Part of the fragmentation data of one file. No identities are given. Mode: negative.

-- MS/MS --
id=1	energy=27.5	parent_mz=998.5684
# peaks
71.6327;100.0
71.6363;59.5
95.4085;53.2
97.0998;50.9
102.1396;60.3
475.6150;62.5

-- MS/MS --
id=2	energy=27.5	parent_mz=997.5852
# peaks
78.9589;26.7
96.9693;2.1
152.9957;37.4
171.0062;11.1
245.0427;53.3
253.2170;22.3
481.2565;100.0
482.2605;5.5

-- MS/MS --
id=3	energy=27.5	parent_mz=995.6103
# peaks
78.9590;10.1
140.0119;2.0
214.0484;2.7
279.2325;100.0
280.2361;5.2
476.2778;58.5
477.2816;3.7

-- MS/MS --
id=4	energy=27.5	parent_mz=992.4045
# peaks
78.9589;12.2
151.0035;13.2
241.0137;14.6
242.0216;7.7
243.0290;10.4
245.0086;13.6
255.0299;7.7
270.0165;28.0
271.0244;63.0
298.0114;19.1
299.0192;89.9
300.0267;29.9
301.0345;17.6
347.2586;12.3
349.2741;28.0
445.0768;100.0
446.0828;5.6
447.0923;22.1
546.3186;11.2
649.3025;7.0
846.3455;10.5
992.4026;28.5

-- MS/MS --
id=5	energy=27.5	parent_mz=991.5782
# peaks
78.9590;13.9
140.0118;2.2
152.9957;2.3
214.0482;3.5
277.2168;100.0
278.2204;4.7
474.2620;69.0
475.2649;3.9

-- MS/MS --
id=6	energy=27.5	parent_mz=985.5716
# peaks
71.0138;3.4
89.0244;3.2
101.0246;3.1
153.1287;2.7
181.1234;2.2
247.2070;3.2
277.2169;7.6
291.1964;22.4
309.2068;100.0
310.2101;5.0
397.1346;16.1
415.1444;4.7

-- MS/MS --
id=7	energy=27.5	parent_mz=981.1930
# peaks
151.0035;5.5
163.0034;2.2
178.9985;2.0
191.0563;2.4
227.0347;15.1
229.0501;2.7
243.0300;2.4
255.0295;43.9
256.0350;3.8
271.0244;10.1
284.0322;75.8
285.0396;24.3
300.0272;20.5
301.0350;14.2
435.1861;3.4
447.0927;27.7
448.0956;2.2
489.1032;100.0
490.1073;8.4

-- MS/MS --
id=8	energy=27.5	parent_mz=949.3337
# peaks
107.0138;2.5
151.0037;9.4
163.0036;2.1
178.9985;4.6
227.0345;2.1
243.0295;3.9
255.0296;12.9
271.0246;25.2
272.0286;2.1
300.0272;56.2
301.0348;42.3
447.0927;100.0
448.0959;7.0

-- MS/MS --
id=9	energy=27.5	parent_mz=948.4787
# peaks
71.0138;19.9
101.0239;24.0
191.0562;15.2
197.1205;17.3
209.1183;100.0
210.1214;37.7
227.1295;16.9
264.7667;13.7
277.2161;31.4
278.2198;21.4
351.1066;14.8
397.1325;23.5
398.1349;18.0

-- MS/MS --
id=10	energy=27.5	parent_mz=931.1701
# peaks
151.0035;7.3
178.9983;3.8
243.0292;2.7
255.0296;10.1
271.0245;20.7
300.0273;46.0
301.0348;37.5
302.0387;2.0
447.0927;100.0
448.0960;10.1

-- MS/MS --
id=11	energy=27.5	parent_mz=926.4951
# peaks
151.9203;67.2
209.1176;100.0
255.2324;73.1
369.1166;72.2
674.7701;75.1
687.9224;72.1

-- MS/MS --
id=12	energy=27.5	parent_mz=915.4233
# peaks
151.0037;4.0
178.9985;2.1
191.0557;2.8
226.0269;2.9
243.0296;6.9
254.0217;3.3
255.0294;5.4
271.0244;34.7
272.0290;3.6
300.0271;49.9
301.0340;14.2
463.0875;100.0
464.0907;8.3

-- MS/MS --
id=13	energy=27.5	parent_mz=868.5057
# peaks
61.9883;100.0

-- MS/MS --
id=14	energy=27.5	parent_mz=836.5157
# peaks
61.9882;100.0

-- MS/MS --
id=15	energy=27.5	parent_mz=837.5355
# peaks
69.0345;3.0
119.0865;6.1
137.0971;11.7
171.1025;22.5
177.1283;3.5
253.0927;4.7
273.1856;6.4
277.2168;27.0
278.2205;2.3
291.1964;10.8
305.2119;7.4
323.2222;100.0
324.2257;8.6

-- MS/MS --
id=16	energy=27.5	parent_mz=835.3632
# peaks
79.9573;3.8
96.9600;100.0

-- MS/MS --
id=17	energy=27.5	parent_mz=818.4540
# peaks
61.9883;100.0

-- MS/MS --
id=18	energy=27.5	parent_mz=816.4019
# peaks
61.9883;100.0

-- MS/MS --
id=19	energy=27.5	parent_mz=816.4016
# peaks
61.9882;100.0

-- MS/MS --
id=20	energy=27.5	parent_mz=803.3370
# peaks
79.9573;3.5
96.9601;100.0

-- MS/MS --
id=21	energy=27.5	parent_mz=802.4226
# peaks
61.9883;100.0

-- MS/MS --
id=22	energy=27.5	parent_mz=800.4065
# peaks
61.9882;100.0

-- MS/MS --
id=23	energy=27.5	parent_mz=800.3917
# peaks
61.9883;100.0

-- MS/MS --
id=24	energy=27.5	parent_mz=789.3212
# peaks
79.9573;3.7
96.9600;100.0

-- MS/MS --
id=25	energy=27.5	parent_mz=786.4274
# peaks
61.9883;100.0

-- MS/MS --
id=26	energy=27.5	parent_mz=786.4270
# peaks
61.9882;100.0

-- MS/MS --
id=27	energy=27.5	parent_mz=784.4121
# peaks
61.9883;100.0

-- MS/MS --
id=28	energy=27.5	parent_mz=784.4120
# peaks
61.9883;100.0

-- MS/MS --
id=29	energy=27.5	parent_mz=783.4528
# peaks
59.0137;4.6
61.9881;5.1
71.0137;2.7
83.0505;3.2
101.0241;3.1
163.1128;2.6
209.1181;78.8
210.1214;6.0
227.1287;10.8
235.0819;6.3
253.0927;9.3
277.2169;100.0
278.2201;9.9

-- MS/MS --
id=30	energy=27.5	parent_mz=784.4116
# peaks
61.9882;100.0

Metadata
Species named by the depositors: Calystegia hederacea
Instrument: Q Exactive
Dataset: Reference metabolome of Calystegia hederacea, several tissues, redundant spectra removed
